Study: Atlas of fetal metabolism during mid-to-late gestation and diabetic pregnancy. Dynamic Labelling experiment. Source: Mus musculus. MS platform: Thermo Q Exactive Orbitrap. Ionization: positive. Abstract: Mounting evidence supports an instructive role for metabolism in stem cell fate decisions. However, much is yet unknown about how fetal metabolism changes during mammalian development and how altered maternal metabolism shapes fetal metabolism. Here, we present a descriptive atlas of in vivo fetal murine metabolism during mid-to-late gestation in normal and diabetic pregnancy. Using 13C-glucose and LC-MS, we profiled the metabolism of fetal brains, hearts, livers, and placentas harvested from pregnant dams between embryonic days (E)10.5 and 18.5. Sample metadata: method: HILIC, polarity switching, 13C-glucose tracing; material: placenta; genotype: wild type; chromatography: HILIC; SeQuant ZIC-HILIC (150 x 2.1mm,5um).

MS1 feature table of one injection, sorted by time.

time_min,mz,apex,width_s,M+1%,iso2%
1.90,181.1222,1.1e5,9,-,-
1.90,83.0608,6.8e4,33,-,-
1.96,130.1590,9.3e4,115,-,-
1.96,813.6818,4.9e4,16,-,-
2.01,122.0965,1.1e5,10,-,-
2.01,141.0909,7.2e4,13,-,-
2.01,212.0823,6.4e4,29,-,-
2.06,135.1015,9.8e4,13,-,-
2.06,202.1436,7.9e4,10,-,-
2.06,111.0920,7.9e4,10,-,-
2.06,313.1751,7.1e4,23,-,-
2.06,189.1232,3.2e4,13,-,-
2.06,179.1065,2.8e4,19,-,-
2.06,283.1647,2.6e4,149,-,-
2.06,240.1226,2.3e4,16,-,-
2.12,132.1019,1.2e5,10,-,-
2.12,166.0862,1.1e5,16,-,-
2.12,172.0967,1.0e5,13,-,-
2.12,216.1228,8.3e4,10,-,-
2.12,167.1066,7.7e4,19,-,-
2.12,156.1018,7.4e4,16,-,-
2.12,136.0756,7.0e4,10,-,-
2.12,154.0862,6.8e4,16,-,-
2.12,126.0914,5.9e4,16,-,-
2.12,160.0967,3.8e4,62,-,-
2.12,228.1230,3.8e4,13,-,-
2.12,137.0596,3.6e4,13,-,-
2.12,199.0963,3.5e4,19,-,-
2.12,214.1435,2.9e4,13,-,-
2.12,198.1124,2.8e4,13,-,-
2.12,226.1071,2.5e4,10,-,-
2.12,112.0760,2.2e4,72,-,-
2.12,213.1597,2.1e4,19,-,-
2.12,74.0970,2.1e4,123,-,-
2.12,130.0498,1.9e4,13,-,-
2.12,178.1225,1.9e4,149,-,-
2.17,190.1072,5.6e4,36,-,-
2.17,213.0940,5.1e4,42,-,-
2.17,202.1800,4.8e4,36,-,-
2.17,150.0582,4.2e4,45,-,-
2.17,146.0600,2.2e4,16,-,-
2.22,193.0945,9.4e4,94,-,-
2.22,90.0918,6.9e4,168,-,-
2.22,194.1174,4.7e4,149,-,-
2.22,221.1696,3.9e4,16,-,-
2.22,423.1821,3.8e4,36,-,-
2.22,141.1133,3.3e4,94,-,-
2.22,146.0633,3.1e4,29,-,-
2.22,112.1077,2.6e4,29,-,-
2.22,209.0685,2.0e4,26,-,-
2.22,212.0783,1.6e4,26,-,-
2.22,166.9748,1.1e4,36,-,-
2.28,88.0762,9.1e4,82,-,-
2.28,198.0524,4.5e4,10,-,-
2.28,128.9535,2.6e4,42,-,-
2.28,124.1122,2.6e4,52,-,-
2.28,109.0763,1.9e4,45,-,-
2.28,172.0602,1.8e4,32,-,-
2.28,171.1205,1.5e4,19,-,-
2.33,177.0318,2.2e4,23,-,-
2.33,151.0964,1.9e4,29,-,-
2.33,105.0338,1.7e4,29,-,-
2.33,131.1179,1.7e4,32,-,-
2.33,243.0872,1.6e4,19,-,-
2.33,203.0481,7.5e3,29,-,-
2.33,149.0597,6.4e3,32,-,-
2.39,174.0218,1.0e5,26,13,-
2.39,208.1541,5.4e4,26,-,-
2.39,112.0508,5.1e4,26,-,-
2.39,143.0814,4.1e4,19,-,-
2.39,256.0745,1.5e4,20,-,-
2.39,180.0654,9.1e3,36,-,-
2.44,136.0617,1.2e5,26,6,-
2.44,123.0553,4.5e4,16,-,-
2.44,509.1837,3.0e4,19,23,-
2.44,134.0811,2.4e4,20,-,-
2.44,212.0329,2.2e4,39,-,-
2.44,120.0558,1.3e4,23,-,-
2.44,262.1029,1.1e4,13,-,-
2.44,212.1115,1.1e4,94,-,-
2.44,244.9323,9.8e3,107,-,-
2.44,144.9273,9.0e3,85,-,-
2.44,168.1494,8.8e3,46,-,-
2.44,214.0506,8.2e3,32,-,-
2.44,191.1639,7.0e3,94,-,-
2.44,182.0845,6.7e3,98,-,-
2.49,144.0654,1.2e5,52,-,-
2.49,190.0497,5.0e4,36,-,-
2.49,124.0870,4.4e4,16,-,-
2.49,433.3300,7.7e3,91,-,-
2.49,206.0670,7.2e3,52,-,-
2.49,101.0793,5.9e3,23,-,-
2.49,268.1034,5.2e3,16,-,-
2.55,130.0862,5.1e4,32,-,-
2.55,247.1072,1.8e4,32,-,-
2.55,155.0813,7.2e3,36,-,-
2.55,277.1177,7.1e3,13,-,-
2.55,370.1851,6.5e3,88,-,-
2.60,125.0709,4.6e4,22,-,-
2.60,304.8989,1.1e4,120,-,-
2.60,112.0992,6.7e3,94,-,-
2.60,420.3178,6.4e3,26,-,-
2.60,141.1021,6.2e3,29,-,-
2.66,121.9663,6.6e4,13,-,-
2.66,103.9559,6.2e4,13,-,-
2.66,112.1083,4.5e4,36,-,-
2.66,123.9643,3.6e4,13,-,-
2.66,127.0501,3.5e4,26,-,-
2.66,105.9541,2.4e4,10,-,-
2.66,332.3304,2.4e4,23,-,-
2.66,123.0480,2.1e4,16,-,-
2.66,98.0604,1.6e4,49,-,-
2.66,80.0499,1.4e4,26,-,-
2.66,113.1187,1.0e4,52,-,-
2.66,151.0864,7.3e3,32,-,-
2.66,235.1691,6.7e3,55,-,-
2.66,199.1076,6.4e3,65,-,-
2.66,112.1251,6.4e3,104,-,-
2.66,238.1436,5.3e3,26,-,-
2.71,119.0605,2.5e4,16,-,-
2.71,112.1176,1.8e4,139,-,-
2.71,96.0448,1.4e4,19,-,-
2.71,110.0716,1.2e4,55,-,-
2.71,154.0972,1.1e4,26,-,-
2.71,538.0111,9.9e3,110,-,-
2.71,237.1956,8.9e3,107,-,-
2.71,175.0899,8.1e3,101,-,-
2.76,112.1155,3.9e4,136,-,-
2.76,220.1325,2.7e4,49,-,-
2.76,177.0656,1.6e4,20,-,-
2.76,108.0447,1.1e4,20,-,-
2.76,97.0400,1.1e4,13,-,-
2.76,145.0688,9.1e3,45,-,-
2.76,138.0661,5.9e3,42,-,-
2.76,181.0969,5.6e3,32,-,-
2.81,95.0859,1.2e5,68,-,-
2.81,170.0922,2.5e4,26,-,-
2.81,146.0721,1.6e4,36,-,-
2.81,167.0925,1.6e4,20,-,-
2.81,478.3205,1.4e4,26,34,-
2.81,130.0651,1.0e4,49,-,-
2.81,290.1591,6.7e3,20,-,-
2.81,138.0912,5.8e3,39,-,-
2.81,248.1118,4.9e3,13,-,-
2.87,148.0425,5.0e4,33,-,-
2.87,304.2991,4.0e4,23,27,-
2.87,205.0639,3.9e4,36,-,-
2.87,267.1333,3.5e4,39,-,-
2.87,161.0919,2.0e4,36,-,-
2.87,250.0930,1.9e4,16,-,-
2.87,281.1490,1.7e4,16,-,-
2.87,223.1075,1.1e4,45,-,-
2.87,159.0762,1.0e4,16,-,-
2.87,259.1281,9.5e3,13,-,-
2.87,252.1084,8.0e3,17,-,-
2.87,187.0963,7.6e3,33,-,-
2.87,168.1017,6.8e3,42,-,-
2.93,302.1955,1.2e5,46,17,-
2.93,206.0479,8.2e4,29,-,-
2.93,147.0762,2.4e4,20,-,-
2.93,176.0373,1.8e4,46,-,-
2.93,280.1537,1.7e4,33,-,-
2.93,188.0374,1.7e4,33,-,-
2.93,188.0917,1.6e4,42,-,-
2.93,231.1337,1.1e4,75,-,-
2.93,186.0218,8.2e3,20,-,-
2.93,85.0278,5.8e3,36,-,-
2.93,100.0219,5.7e3,26,-,-
2.98,121.0397,6.7e4,20,-,-
2.98,139.0501,5.1e4,23,-,-
2.98,146.0269,4.8e4,23,-,-
2.98,112.1081,3.8e4,26,-,-
2.98,134.0811,1.9e4,20,-,-
2.98,255.1309,1.7e4,23,-,-
2.98,129.0659,1.5e4,55,-,-
2.98,221.0954,1.5e4,36,-,-
2.98,303.1445,1.1e4,20,-,-
2.98,300.1798,1.1e4,33,-,-
2.98,148.0337,9.2e3,20,-,-
2.98,140.0816,8.1e3,43,-,-
2.98,187.1439,7.7e3,20,-,-
2.98,382.8758,7.7e3,94,-,-
2.98,268.1170,6.2e3,33,-,-
2.98,143.0395,5.9e3,16,-,-
2.98,446.1665,5.8e3,29,-,-
2.98,101.0713,4.7e3,26,-,-
3.04,266.1381,9.4e4,26,13,-
3.04,88.0762,8.4e4,78,-,-
3.04,244.1539,8.3e4,29,12,-
3.04,234.1332,3.3e4,33,-,-
3.04,204.0864,3.0e4,29,-,-
3.04,253.1177,2.2e4,29,-,-
3.04,292.0350,1.6e4,56,-,-
3.04,279.1332,1.1e4,39,-,-
3.04,198.0871,7.7e3,20,-,-
3.04,137.1324,5.8e3,23,-,-
3.04,102.1281,5.7e3,74,-,-
3.04,154.1225,5.4e3,55,-,-
3.09,142.0862,1.2e5,23,8,-
3.09,204.0324,1.2e5,23,-,-
3.09,168.0654,1.1e5,16,11,-
3.09,189.1232,1.1e5,33,9,-
3.09,150.0549,9.3e4,20,-,-
3.09,154.0609,5.3e4,19,-,-
3.09,114.1278,2.0e4,29,-,-
3.09,280.1286,2.0e4,29,-,-
3.09,219.0793,1.4e4,26,-,-
3.09,286.1028,1.2e4,19,-,-
3.09,346.2215,1.1e4,49,-,-
3.09,290.1957,1.0e4,29,-,-
3.09,109.0320,9.6e3,13,-,-
3.09,212.1147,6.6e3,33,-,-
3.09,615.9883,5.7e3,23,-,-
3.09,172.1099,5.7e3,42,-,-
3.09,133.1011,4.7e3,13,-,-
3.14,113.0347,3.2e4,23,-,-
3.14,269.1603,2.9e4,26,-,-
3.14,206.1175,2.8e4,26,-,-
3.14,288.1798,1.6e4,30,-,-
3.14,391.9598,1.4e4,126,-,-
3.14,160.0425,1.3e4,46,-,-
3.14,170.0810,1.3e4,39,-,-
3.14,248.1279,1.1e4,19,-,-
3.14,302.1104,8.6e3,16,-,-
3.14,298.1640,6.2e3,19,-,-
3.20,206.0810,3.2e4,16,-,-
3.20,312.1294,2.1e4,23,-,-
3.20,113.0711,1.9e4,23,-,-
3.20,169.0607,1.7e4,23,-,-
3.20,238.1068,1.4e4,29,-,-
3.20,241.1152,1.1e4,33,-,-
3.20,126.0550,1.1e4,74,-,-
3.20,251.1055,9.1e3,26,-,-
3.20,146.0599,7.5e3,16,-,-
3.20,515.9860,6.8e3,94,-,-
3.20,420.3176,6.7e3,16,-,-
3.20,99.0444,6.7e3,62,-,-
3.20,294.0320,6.5e3,26,-,-
3.20,270.1329,5.8e3,29,-,-
3.20,250.1282,5.7e3,26,-,-
3.20,143.1066,5.7e3,26,-,-
3.20,218.1102,5.7e3,49,-,-
3.20,235.0746,4.8e3,20,-,-
3.20,126.0662,4.8e3,13,-,-
3.25,260.1600,5.9e4,33,12,-
3.25,239.1021,2.0e4,19,-,-
3.25,283.1031,1.9e4,23,-,-
3.25,180.0878,1.6e4,23,-,-
3.25,297.1438,9.5e3,33,-,-
3.25,377.1447,8.4e3,16,-,-
3.25,332.2057,5.6e3,16,-,-
3.25,165.0909,5.1e3,33,-,-
3.25,282.1418,4.8e3,23,-,-
3.25,264.1587,4.8e3,29,-,-
3.31,137.0457,5.0e4,33,-,-
3.31,112.1083,4.4e4,46,-,-
3.31,310.1642,2.2e4,29,-,-
3.31,226.0817,1.9e4,26,-,-
3.31,178.0530,1.1e4,45,-,-
3.31,224.0914,8.4e3,42,-,-
3.31,216.1590,7.8e3,23,-,-
3.31,265.1212,7.0e3,29,-,-
3.31,153.1384,4.8e3,49,-,-
3.31,182.1175,4.8e3,23,-,-
3.36,134.0600,7.6e4,13,-,-
3.36,160.1330,3.4e4,36,-,-
3.36,112.0760,1.7e4,77,-,-
3.36,253.0927,1.3e4,17,-,-
3.36,254.1015,1.1e4,16,-,-
3.36,217.1178,1.1e4,42,-,-
3.36,276.1338,9.0e3,26,-,-
3.36,201.1231,7.3e3,56,-,-
3.36,223.1075,7.3e3,20,-,-
3.36,318.9381,6.7e3,62,-,-
3.36,144.1382,6.6e3,26,-,-
3.36,182.0809,6.5e3,29,-,-
3.36,89.0795,5.7e3,65,-,-
3.36,354.2839,5.6e3,36,-,-
3.42,111.0556,2.9e4,149,-,-
3.42,294.1441,2.4e4,39,-,-
3.42,114.1189,1.8e4,149,-,-
3.42,128.0706,1.6e4,101,-,-
3.42,319.1644,1.1e4,26,-,-
3.42,193.0019,6.3e3,39,-,-
3.47,479.1908,2.9e4,23,-,-
3.47,113.1092,2.3e4,29,-,-
3.47,372.0768,1.7e4,23,-,-
3.47,150.1124,1.6e4,16,-,-
3.47,213.0300,1.6e4,26,-,-
3.47,269.1003,1.3e4,20,-,-
3.47,396.9152,1.3e4,117,-,-
3.47,243.1335,1.3e4,49,-,-
3.47,90.0178,1.2e4,20,-,-
3.47,221.1153,1.1e4,20,-,-
3.47,217.0815,1.1e4,33,-,-
3.47,271.1138,8.6e3,16,-,-
3.47,242.1496,8.5e3,20,-,-
3.47,214.1434,8.2e3,29,-,-
3.47,245.1174,6.1e3,16,-,-
3.47,155.0813,5.9e3,36,-,-
3.47,253.1085,4.5e3,39,-,-
3.53,256.1174,8.5e4,29,15,-
3.53,174.0218,2.8e4,26,-,-
3.53,74.0606,2.2e4,33,-,-
3.53,224.0734,1.9e4,20,-,-
3.53,261.1205,1.7e4,142,-,-
3.53,257.1129,1.7e4,23,-,-
3.53,258.0735,1.4e4,26,-,-
3.53,346.0726,1.1e4,23,-,-
3.53,220.1266,1.1e4,20,-,-
3.53,268.1263,8.6e3,20,-,-
3.53,135.0263,8.3e3,13,-,-
3.53,235.0121,7.7e3,13,-,-
3.53,203.0912,7.7e3,23,-,-
3.53,305.1237,7.2e3,16,-,-
3.53,88.0398,6.1e3,29,-,-
3.53,96.0448,5.7e3,20,-,-
3.58,274.1643,6.7e4,32,13,-
3.58,184.0967,5.4e4,29,-,-
3.58,124.0393,3.3e4,23,-,-
3.58,246.1138,2.3e4,23,-,-
3.58,324.0909,2.1e4,29,-,-
3.58,176.0374,1.2e4,26,-,-
3.58,110.0604,9.8e3,107,-,-
3.58,212.1273,9.3e3,36,-,-
3.58,226.0683,8.3e3,26,-,-
3.58,300.9275,7.8e3,65,-,-
3.58,200.1643,5.7e3,16,-,-
3.58,239.0633,5.1e3,16,-,-
3.63,90.0554,8.2e4,13,-,-
3.63,302.1589,2.0e4,36,-,-
3.63,258.1081,1.5e4,23,-,-
3.63,208.0967,1.3e4,64,-,-
3.63,314.0908,9.9e3,16,-,-
3.63,116.0343,8.6e3,16,-,-
3.63,211.1052,8.3e3,42,-,-
3.63,323.0947,7.1e3,16,-,-
3.63,242.1126,7.0e3,29,-,-
3.63,181.0639,5.9e3,16,-,-
3.63,156.1099,5.8e3,52,-,-
3.63,151.0865,5.2e3,36,-,-
3.63,243.1484,4.6e3,36,-,-
3.69,139.0501,5.5e4,19,-,-
3.69,182.0559,4.9e4,19,-,-
3.69,302.3046,4.4e4,16,-,-
3.69,126.0662,3.7e4,22,-,-
3.69,245.0950,1.7e4,26,-,-
3.69,140.0704,1.7e4,35,-,-
3.69,143.1178,1.2e4,29,-,-
3.69,162.9976,1.1e4,13,-,-
3.69,237.0900,1.1e4,13,-,-
3.69,227.1021,1.1e4,71,-,-
3.69,173.0920,8.4e3,104,-,-
3.69,120.0478,7.0e3,68,-,-
3.69,197.1535,5.8e3,65,-,-
3.69,173.0378,4.9e3,23,-,-
3.74,300.2890,1.1e5,13,18,-
3.74,112.1084,4.8e4,52,-,-
3.74,192.1017,3.0e4,32,-,-
3.74,186.0759,2.6e4,29,-,-
3.74,245.1491,2.5e4,65,-,-
3.74,175.1076,2.3e4,22,-,-
3.74,176.0916,1.3e4,32,-,-
3.74,182.0479,1.3e4,35,-,-
3.74,137.0589,1.2e4,19,-,-
3.74,271.0917,8.8e3,13,-,-
3.74,84.0449,8.6e3,107,-,-
3.74,263.0693,7.8e3,16,-,-
3.74,116.1070,4.5e3,26,-,-
3.80,255.1446,6.5e4,32,12,-
3.80,171.0763,3.2e4,26,-,-
3.80,258.1694,3.2e4,13,-,-
3.80,192.0864,3.0e4,26,-,-
3.80,215.1388,2.5e4,16,-,-
3.80,214.0686,1.7e4,16,-,-
3.80,245.0584,1.7e4,26,-,-
3.80,244.1109,1.2e4,22,-,-
3.80,278.1163,1.1e4,35,-,-
3.80,310.1279,9.8e3,19,-,-
3.80,215.1022,9.6e3,61,-,-
3.80,316.0681,9.2e3,98,-,-
3.80,100.0396,8.5e3,126,-,-
3.80,258.2423,4.8e3,19,-,-
3.85,114.0551,8.3e4,13,-,-
3.85,230.1382,4.7e4,29,-,-
3.85,126.0219,3.7e4,19,-,-
3.85,152.0565,3.3e4,19,-,-
3.85,146.0810,2.5e4,38,-,-
3.85,211.9960,2.3e4,19,-,-
3.85,168.0321,1.4e4,19,-,-
3.85,336.1796,8.3e3,104,-,-
3.90,103.0544,1.2e5,9,-,-
3.90,328.1383,5.8e4,29,26,-
3.90,146.1174,5.1e4,26,-,-
3.90,205.1182,3.3e4,32,-,-
3.90,115.0633,3.0e4,19,-,-
3.90,325.1532,2.5e4,16,-,-
3.90,159.0650,2.3e4,22,-,-
3.90,215.0480,2.2e4,22,-,-
3.90,334.1583,2.0e4,29,-,-
